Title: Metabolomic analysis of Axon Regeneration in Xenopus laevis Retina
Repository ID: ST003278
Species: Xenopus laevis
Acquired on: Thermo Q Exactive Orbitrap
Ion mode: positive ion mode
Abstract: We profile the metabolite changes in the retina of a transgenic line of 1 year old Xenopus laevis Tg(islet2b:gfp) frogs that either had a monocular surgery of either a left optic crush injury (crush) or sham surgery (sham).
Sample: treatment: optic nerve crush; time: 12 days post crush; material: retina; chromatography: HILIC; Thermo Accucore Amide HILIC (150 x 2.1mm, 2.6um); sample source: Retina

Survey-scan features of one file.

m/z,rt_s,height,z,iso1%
141.1020,134,4.2e5,-,-
472.3621,134,4.2e5,-,-
443.3331,134,4.1e5,-,-
629.3139,134,4.1e5,-,-
330.2266,134,4.0e5,-,-
193.1811,134,3.9e5,-,-
786.4745,134,3.8e5,1,51
255.1562,134,3.8e5,-,-
334.2863,134,3.8e5,-,-
439.2213,134,3.8e5,-,-
633.2965,134,3.8e5,-,-
242.2473,134,3.8e5,-,-
81.9883,134,3.7e5,-,-
659.3515,134,3.6e5,-,-
625.3912,134,3.6e5,-,-
380.3361,134,3.6e5,-,-
677.3228,134,3.5e5,-,-
526.4302,134,3.4e5,-,-
465.2605,134,3.4e5,-,-
155.1177,134,3.4e5,-,-
487.3594,134,3.3e5,-,-
499.2214,134,3.3e5,-,-
449.3476,134,3.3e5,-,-
340.3931,134,3.3e5,-,-
468.3887,134,3.3e5,-,-
430.2427,134,3.2e5,-,-
356.3151,134,3.2e5,-,-
280.1903,134,3.2e5,-,-
669.4173,134,3.1e5,-,-
174.1849,134,3.1e5,-,-
240.9666,134,3.1e5,-,-
536.6114,134,3.1e5,-,-
230.2473,134,3.0e5,-,-
190.1070,134,3.0e5,-,-
129.1022,134,2.9e5,-,-
106.0653,134,2.9e5,-,-
94.0655,134,2.9e5,-,-
376.3564,134,2.9e5,-,-
796.5400,134,2.8e5,-,-
123.0553,134,2.8e5,-,-
569.3129,134,2.8e5,-,-
425.2863,134,2.8e5,-,-
614.4827,134,2.7e5,-,-
130.0862,134,2.7e5,-,-
613.3390,134,2.6e5,-,-
116.1435,134,2.6e5,-,-
462.2970,134,2.6e5,-,-
386.2378,134,2.6e5,-,-
226.9510,134,2.5e5,-,-
347.1669,134,2.5e5,-,-
408.3676,134,2.5e5,-,-
91.0537,134,2.4e5,-,-
590.4253,134,2.4e5,-,-
556.4406,134,2.4e5,-,-
197.1282,134,2.4e5,-,-
90.9770,134,2.4e5,-,-
283.1744,134,2.3e5,-,-
212.2005,134,2.3e5,-,-
546.3986,134,2.2e5,-,-
403.1925,134,2.0e5,-,-
634.4506,134,2.0e5,-,-
407.0490,134,2.0e5,-,-
122.0965,134,1.9e5,-,-
136.0616,134,1.9e5,-,-
507.3275,134,1.9e5,-,-
114.0663,134,1.9e5,-,-
452.3206,134,1.8e5,-,-
220.1176,134,1.8e5,-,-
703.3778,134,1.8e5,-,-
485.2445,134,1.8e5,-,-
394.3226,134,1.8e5,-,-
654.3967,135,1.3e6,1,38
520.3317,135,1.2e6,1,19
308.2425,135,1.1e6,1,13
444.3309,135,1.1e6,1,29
664.4617,135,1.1e6,1,41
220.0899,135,1.0e6,-,-
299.3052,135,1.0e6,1,19
268.2112,135,1.0e6,-,-
478.2921,135,9.9e5,1,20
271.2738,135,9.3e5,1,25
251.1848,135,9.3e5,-,-
564.3578,135,9.1e5,1,28
258.2786,135,8.8e5,-,-
421.3163,135,8.4e5,1,32
342.1011,135,8.1e5,-,-
239.1484,135,7.6e5,-,-
393.2851,135,7.4e5,-,-
215.1250,135,7.2e5,-,-
130.1589,135,7.2e5,-,-
429.3718,135,7.1e5,-,-
374.3408,135,7.1e5,-,-
495.0894,135,6.8e5,1,26
483.1642,135,6.6e5,1,33
296.2426,135,6.5e5,-,-
245.1280,135,5.2e5,-,-
71.0821,135,5.0e5,-,-
336.2735,135,4.7e5,-,-
326.2529,135,4.5e5,-,-
222.1695,135,3.9e5,-,-
391.1925,135,3.9e5,-,-
159.1126,135,3.8e5,-,-
752.5142,135,3.7e5,-,-
434.2658,135,3.7e5,-,-
347.1298,135,3.6e5,-,-
438.3778,135,3.5e5,-,-
328.3202,135,3.5e5,-,-
179.0634,135,3.5e5,-,-
173.1071,135,3.4e5,-,-
424.3623,135,3.3e5,-,-
206.1019,135,3.2e5,-,-
394.3520,135,3.1e5,-,-
482.4040,135,3.0e5,-,-
525.2870,135,3.0e5,-,-
340.3203,135,2.9e5,-,-
428.3361,135,2.9e5,-,-
322.2945,135,2.9e5,-,-
90.0917,135,2.9e5,-,-
536.3639,135,2.7e5,-,-
286.3098,135,2.5e5,-,-
202.1797,135,2.5e5,-,-
362.3043,135,2.4e5,-,-
252.1435,135,2.4e5,-,-
200.2369,135,2.3e5,-,-
272.2579,135,2.3e5,-,-
193.1333,135,2.1e5,-,-
416.2844,135,2.1e5,-,-
429.3178,135,2.1e5,-,-
516.3883,135,1.8e5,-,-
210.1331,135,1.5e5,-,-
460.2681,136,1.2e6,1,23
208.1175,136,1.1e6,-,-
277.0771,136,9.2e5,-,-
557.1783,136,8.6e5,1,24
82.0531,136,8.6e5,-,-
250.2008,136,8.2e5,-,-
400.3049,136,6.4e5,-,-
190.0859,136,5.8e5,-,-
708.4877,136,5.7e5,1,39
696.4361,136,5.6e5,1,23
284.3411,136,4.9e5,-,-
97.0399,136,4.5e5,-,-
115.1231,136,4.2e5,-,-
336.3100,136,4.1e5,-,-
511.0844,136,3.9e5,-,-
432.2370,136,3.8e5,-,-
440.4088,136,3.3e5,-,-
354.2840,136,3.2e5,-,-
506.3231,136,3.1e5,-,-
364.3411,136,2.9e5,-,-
462.3488,136,2.8e5,-,-
420.3307,136,2.6e5,-,-
338.2431,136,2.5e5,-,-
602.2352,136,2.5e5,-,-
340.3567,136,2.4e5,-,-
512.4146,136,2.4e5,-,-
217.0772,136,2.3e5,-,-
708.5099,136,2.3e5,-,-
138.0660,136,2.3e5,-,-
244.1902,136,2.3e5,-,-
233.1742,136,2.2e5,-,-
299.2687,136,2.1e5,-,-
444.3074,136,2.0e5,-,-
224.1852,136,2.0e5,-,-
317.0483,136,2.0e5,-,-
454.3727,136,2.0e5,-,-
570.4564,136,1.9e5,-,-
291.2155,136,1.8e5,-,-
474.2901,136,1.7e5,-,-
278.2320,136,1.6e5,-,-
692.4045,136,1.5e5,-,-
508.5805,136,1.4e5,-,-
550.3500,136,1.4e5,-,-
136.0503,136,1.3e5,-,-
678.4767,136,1.3e5,-,-
389.1770,136,1.2e5,-,-
81.0452,142,8.6e5,-,-
205.0790,145,1.2e6,-,-
300.3253,145,1.0e6,1,21
352.1815,145,1.0e6,1,27
113.1074,145,1.0e6,-,-
318.2913,145,7.6e5,-,-
125.1073,145,6.9e5,-,-
388.3926,145,5.5e5,1,36
299.3129,145,5.0e5,-,-
217.1041,145,4.5e5,-,-
180.0586,145,4.5e5,-,-
337.1454,145,4.4e5,-,-
212.1487,145,4.2e5,-,-
240.1799,145,4.1e5,-,-
69.0453,145,4.0e5,-,-
133.0758,145,3.9e5,-,-
79.9902,145,3.9e5,-,-
273.1665,145,3.9e5,-,-
198.0973,145,3.7e5,-,-
305.1562,145,3.6e5,-,-
228.2681,145,3.6e5,-,-
277.1133,145,3.5e5,1,21
208.1175,145,3.2e5,-,-
261.1302,145,3.0e5,-,-
